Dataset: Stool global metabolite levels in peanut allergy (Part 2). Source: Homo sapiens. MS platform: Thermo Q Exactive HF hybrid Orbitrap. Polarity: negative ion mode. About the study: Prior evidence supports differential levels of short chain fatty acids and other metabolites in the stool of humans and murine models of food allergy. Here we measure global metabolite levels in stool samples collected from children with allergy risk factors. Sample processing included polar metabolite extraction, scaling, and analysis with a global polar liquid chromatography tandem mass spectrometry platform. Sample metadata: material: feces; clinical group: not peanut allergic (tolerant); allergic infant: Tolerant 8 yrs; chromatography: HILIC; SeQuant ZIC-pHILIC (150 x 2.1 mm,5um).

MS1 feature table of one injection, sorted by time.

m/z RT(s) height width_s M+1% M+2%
303.120 662 5.6e5 16 14 -
195.002 664 3.3e5 10 8 -
165.019 665 7.5e6 14 4 -
121.029 665 6.0e5 14 6 -
218.067 667 7.5e5 22 9 -
237.061 667 7.4e5 38 10 -
88.024 668 4.7e5 7 - -
143.034 669 9.2e5 20 7 -
88.054 669 4.3e5 5 - -
187.061 669 4.2e5 13 - -
88.039 672 4.0e7 16 2 -
193.035 672 1.6e7 17 4 -
242.052 672 3.5e6 20 3 -
268.104 672 9.5e5 11 9 -
89.043 672 9.5e5 13 9 11
215.032 672 4.7e5 20 - -
87.008 672 3.9e5 34 6 27
119.034 674 1.3e6 26 - -
179.055 675 1.2e7 35 3 1
89.023 675 8.0e6 48 1 -
113.023 675 3.6e6 37 - -
359.119 675 2.5e6 18 11 3
71.013 675 2.3e6 39 3 -
145.080 675 8.2e5 4 - -
88.025 675 5.5e5 11 - -
367.105 675 4.8e5 18 18 -
323.062 675 4.5e5 16 16 -
145.018 677 3.7e6 21 5 -
325.114 677 6.2e5 13 - -
230.067 677 3.5e5 39 - -
326.109 677 3.3e5 15 - -
145.017 678 1.2e6 7 15 -
341.109 678 5.2e5 26 17 -
149.045 678 3.9e5 19 - -
161.045 680 4.9e6 20 5 -
216.051 680 2.0e6 15 7 -
175.061 680 7.4e5 30 11 -
204.051 680 5.5e5 19 - -
144.636 680 4.9e5 11 - -
145.465 680 4.7e5 11 - -
347.096 680 3.3e5 12 - -
145.050 681 3.5e8 15 7 1
188.056 681 2.5e7 15 4 -
101.060 681 6.1e6 15 2 -
83.049 681 1.5e6 15 3 -
167.032 681 8.1e5 14 - -
72.021 683 1.8e7 15 1 -
72.522 683 9.2e5 15 - -
124.007 683 7.5e5 13 - -
210.040 685 6.2e5 15 8 -
325.125 685 3.5e5 12 9 -
175.024 686 4.5e5 18 - -
145.082 687 3.4e6 10 - -
145.019 687 1.5e6 16 - -
180.030 687 3.7e5 16 - -
118.050 687 3.5e5 11 - -
243.062 689 5.4e5 17 13 -
187.108 690 9.7e5 11 - -
236.077 690 4.8e5 22 9 -
145.060 691 1.3e6 8 - -
223.108 693 3.6e5 13 16 -
100.985 694 3.8e5 17 - -
188.104 697 3.4e5 14 - -
146.013 699 1.4e6 6 - -
200.056 699 1.2e6 15 7 -
78.958 699 5.2e5 6 - -
173.056 700 1.8e6 14 4 -
146.076 700 1.2e6 14 - -
246.044 700 6.6e5 14 10 3
94.980 702 5.3e6 138 - -
240.051 702 1.4e6 16 8 -
110.984 703 6.0e6 17 - -
258.038 703 1.2e6 11 4 -
315.081 703 1.1e6 13 11 -
87.044 703 6.8e5 27 - -
173.093 703 3.3e5 13 - -
146.045 705 1.7e8 16 6 1
131.034 705 1.8e7 20 3 -
102.055 705 4.0e6 17 2 -
128.034 705 3.6e6 15 2 -
152.059 705 7.2e5 15 - -
278.088 705 5.9e5 17 11 -
293.099 705 4.8e5 13 6 -
147.042 705 3.7e5 13 - -
168.027 707 1.9e6 20 4 -
207.051 709 1.5e6 19 7 -
273.146 710 8.5e5 12 13 -
174.040 712 3.4e6 28 3 -
186.040 713 1.2e7 17 5 1
187.024 717 3.2e6 14 5 -
116.071 718 3.1e6 19 2 -
148.033 718 5.0e5 14 16 -
160.061 718 3.5e5 16 - -
311.098 718 3.4e5 75 - -
161.045 719 4.5e6 23 - -
265.057 719 9.2e5 25 9 -
132.002 719 3.7e5 11 - -
132.029 721 3.1e7 15 3 -
137.040 721 8.5e5 13 - -
154.012 721 3.4e5 13 - -
